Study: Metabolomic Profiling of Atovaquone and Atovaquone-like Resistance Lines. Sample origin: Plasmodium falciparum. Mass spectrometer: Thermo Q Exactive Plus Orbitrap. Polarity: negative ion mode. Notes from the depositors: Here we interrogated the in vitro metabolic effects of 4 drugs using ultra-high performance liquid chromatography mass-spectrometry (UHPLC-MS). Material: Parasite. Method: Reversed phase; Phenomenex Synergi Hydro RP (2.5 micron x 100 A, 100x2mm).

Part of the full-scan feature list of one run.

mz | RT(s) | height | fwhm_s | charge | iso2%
477.295 | 1102 | 4.9e4 | 6 | - | -
500.360 | 1102 | 4.9e4 | 5 | - | -
478.230 | 1102 | 4.7e4 | 7 | - | -
459.297 | 1103 | 9.1e4 | 4 | - | -
610.408 | 1103 | 6.8e4 | 6 | - | -
512.359 | 1103 | 6.3e4 | 6 | - | -
526.339 | 1103 | 6.2e4 | 6 | - | -
307.155 | 1104 | 2.5e5 | 6 | 1 | -
333.219 | 1104 | 2.4e5 | 6 | 1 | -
352.177 | 1104 | 1.7e5 | 7 | 1 | -
296.151 | 1104 | 1.4e5 | 8 | 1 | -
428.313 | 1104 | 1.3e5 | 10 | 1 | -
335.169 | 1104 | 1.2e5 | 7 | - | -
471.308 | 1104 | 1.1e5 | 6 | - | -
347.234 | 1104 | 8.1e4 | 8 | - | -
282.244 | 1104 | 8.1e4 | 8 | - | -
478.266 | 1104 | 6.1e4 | 5 | - | -
334.173 | 1104 | 5.9e4 | 6 | - | -
542.381 | 1104 | 2.7e5 | 6 | 1 | -
325.175 | 1104 | 2.3e5 | 6 | 1 | -
256.192 | 1104 | 1.5e5 | 10 | - | -
368.300 | 1104 | 9.4e4 | 9 | - | -
555.377 | 1104 | 7.8e4 | 5 | - | -
497.253 | 1104 | 6.2e4 | 4 | - | -
492.306 | 1104 | 5.7e4 | 5 | - | -
369.312 | 1104 | 5.3e4 | 11 | - | -
279.148 | 1105 | 3.0e5 | 6 | 1 | 38
298.275 | 1105 | 2.5e5 | 6 | 1 | -
454.329 | 1105 | 2.2e5 | 6 | 1 | -
352.213 | 1105 | 1.4e5 | 11 | 1 | -
472.339 | 1105 | 1.2e5 | 8 | 1 | -
403.282 | 1105 | 7.9e4 | 7 | - | -
452.251 | 1105 | 6.8e4 | 7 | - | -
255.180 | 1105 | 5.0e4 | 35 | - | -
544.433 | 1105 | 4.7e4 | 6 | - | -
349.196 | 1106 | 1.8e5 | 6 | - | -
294.244 | 1106 | 1.2e5 | 6 | - | -
348.200 | 1106 | 1.1e5 | 7 | - | -
306.184 | 1106 | 8.2e4 | 13 | - | -
512.371 | 1106 | 8.2e4 | 5 | - | -
740.170 | 1106 | 7.9e4 | 6 | - | -
373.235 | 1106 | 6.7e4 | 10 | - | -
428.350 | 1106 | 6.6e4 | 7 | - | -
305.023 | 1106 | 5.5e4 | 17 | - | -
307.166 | 1106 | 5.1e4 | 12 | - | -
538.959 | 1106 | 5.0e4 | 5 | - | -
285.255 | 1106 | 4.7e4 | 32 | - | -
486.355 | 1106 | 7.0e4 | 7 | - | -
526.386 | 1107 | 1.3e5 | 14 | 1 | -
285.182 | 1107 | 8.0e4 | 14 | - | -
344.208 | 1107 | 1.3e5 | 11 | - | -
540.365 | 1107 | 1.2e5 | 10 | 1 | -
313.119 | 1107 | 5.1e4 | 8 | - | -
512.334 | 1107 | 4.6e4 | 5 | - | -
356.208 | 1108 | 3.0e5 | 12 | 1 | -
319.216 | 1108 | 1.5e5 | 10 | - | -
303.193 | 1108 | 1.3e5 | 8 | - | -
267.233 | 1108 | 1.3e5 | 128 | - | -
457.401 | 1108 | 8.1e4 | 10 | 1 | -
320.164 | 1108 | 7.6e4 | 11 | - | -
510.391 | 1108 | 6.8e4 | 16 | - | -
511.339 | 1108 | 6.7e4 | 24 | - | -
350.159 | 1108 | 5.3e4 | 5 | - | -
495.308 | 1108 | 5.0e4 | 12 | - | -
279.233 | 1109 | 2.6e5 | 223 | - | -
349.190 | 1109 | 8.2e4 | 12 | - | -
278.153 | 1109 | 6.6e4 | 17 | - | -
509.360 | 1109 | 2.5e5 | 29 | - | -
334.185 | 1109 | 6.4e4 | 8 | - | -
321.182 | 1110 | 5.1e4 | 7 | - | -
354.192 | 1110 | 1.8e5 | 7 | 1 | -
255.160 | 1110 | 1.1e5 | 7 | - | -
252.197 | 1111 | 2.0e5 | 7 | 1 | -
347.211 | 1112 | 1.7e5 | 8 | - | -
288.174 | 1112 | 6.3e4 | 7 | - | -
303.185 | 1112 | 6.3e4 | 7 | - | -
479.349 | 1112 | 5.9e4 | 9 | - | -
353.317 | 1112 | 2.0e5 | 18 | 1 | -
386.328 | 1112 | 1.6e5 | 8 | 1 | -
280.156 | 1112 | 1.5e5 | 10 | 1 | -
349.208 | 1112 | 5.7e4 | 7 | - | -
483.308 | 1112 | 5.2e4 | 12 | - | -
447.336 | 1112 | 5.0e4 | 7 | - | -
413.339 | 1113 | 1.1e5 | 18 | - | -
552.365 | 1113 | 5.1e4 | 8 | - | -
255.172 | 1113 | 1.5e5 | 7 | - | -
304.169 | 1113 | 1.2e5 | 31 | - | -
495.344 | 1113 | 9.8e4 | 24 | 1 | -
352.286 | 1113 | 9.5e4 | 7 | - | -
389.294 | 1113 | 9.5e4 | 7 | - | -
343.266 | 1113 | 4.7e4 | 26 | - | -
277.145 | 1114 | 9.4e4 | 6 | - | -
284.150 | 1115 | 2.8e5 | 6 | 1 | -
522.355 | 1115 | 2.6e5 | 6 | 1 | -
331.180 | 1115 | 1.8e5 | 11 | 1 | 28
339.145 | 1115 | 1.3e5 | 6 | 1 | -
264.161 | 1115 | 1.1e5 | 13 | - | -
596.464 | 1115 | 6.2e4 | 12 | - | -
282.148 | 1116 | 5.3e4 | 7 | - | -
373.307 | 1116 | 4.6e4 | 28 | - | -
